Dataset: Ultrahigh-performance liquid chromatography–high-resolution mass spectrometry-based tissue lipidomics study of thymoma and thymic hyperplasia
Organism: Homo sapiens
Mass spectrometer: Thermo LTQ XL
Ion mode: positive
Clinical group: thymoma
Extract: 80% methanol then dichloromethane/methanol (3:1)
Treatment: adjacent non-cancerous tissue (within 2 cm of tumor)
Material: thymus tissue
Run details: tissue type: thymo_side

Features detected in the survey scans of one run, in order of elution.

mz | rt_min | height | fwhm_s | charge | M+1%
388.392 | 2.64 | 3.2e3 | 12 | - | -
788.540 | 2.64 | 3.2e3 | 14 | 1 | 47
141.113 | 2.66 | 1.6e4 | 48 | - | -
527.418 | 2.66 | 7.9e3 | 7 | - | -
156.149 | 2.66 | 5.9e3 | 39 | - | -
544.454 | 2.66 | 5.5e3 | 47 | - | -
420.357 | 2.66 | 3.6e3 | 12 | - | -
132.101 | 2.68 | 7.2e4 | 27 | - | -
111.091 | 2.68 | 5.7e4 | 5 | - | -
528.496 | 2.68 | 4.8e4 | 8 | 1 | 18
324.216 | 2.68 | 2.8e4 | 44 | - | -
445.366 | 2.68 | 1.4e4 | 13 | 1 | 23
240.268 | 2.70 | 5.9e3 | 8 | - | -
102.130 | 2.70 | 3.0e3 | 12 | - | -
429.404 | 2.72 | 4.0e4 | 28 | - | -
265.007 | 2.72 | 1.4e4 | 48 | - | -
144.101 | 2.72 | 1.1e4 | 61 | - | -
640.533 | 2.72 | 1.0e4 | 9 | 1 | 36
150.112 | 2.72 | 5.9e3 | 45 | - | -
672.538 | 2.72 | 5.5e3 | 15 | 1 | 43
241.252 | 2.72 | 3.4e3 | 7 | - | -
100.111 | 2.74 | 2.2e4 | 91 | - | -
126.054 | 2.74 | 1.1e4 | 93 | - | -
516.423 | 2.74 | 9.8e3 | 13 | 1 | 27
134.986 | 2.74 | 9.2e3 | 49 | - | -
790.556 | 2.74 | 8.9e3 | 17 | 1 | 44
283.299 | 2.74 | 3.5e3 | 9 | - | -
141.138 | 2.76 | 1.0e4 | 61 | - | -
479.491 | 2.76 | 9.6e3 | 8 | 1 | 33
221.059 | 2.76 | 6.4e3 | 45 | - | -
139.049 | 2.76 | 5.2e3 | 7 | - | -
115.122 | 2.78 | 7.1e4 | 14 | - | -
145.169 | 2.78 | 6.1e4 | 9 | - | -
117.138 | 2.78 | 3.4e4 | 13 | - | -
113.070 | 2.78 | 5.2e3 | 11 | - | -
834.581 | 2.78 | 5.2e3 | 20 | 1 | 60
774.561 | 2.80 | 2.3e4 | 9 | 1 | 38
382.285 | 2.80 | 1.4e4 | 7 | 1 | 24
381.277 | 2.80 | 7.2e3 | 8 | - | -
111.091 | 2.82 | 6.3e4 | 7 | 1 | 5
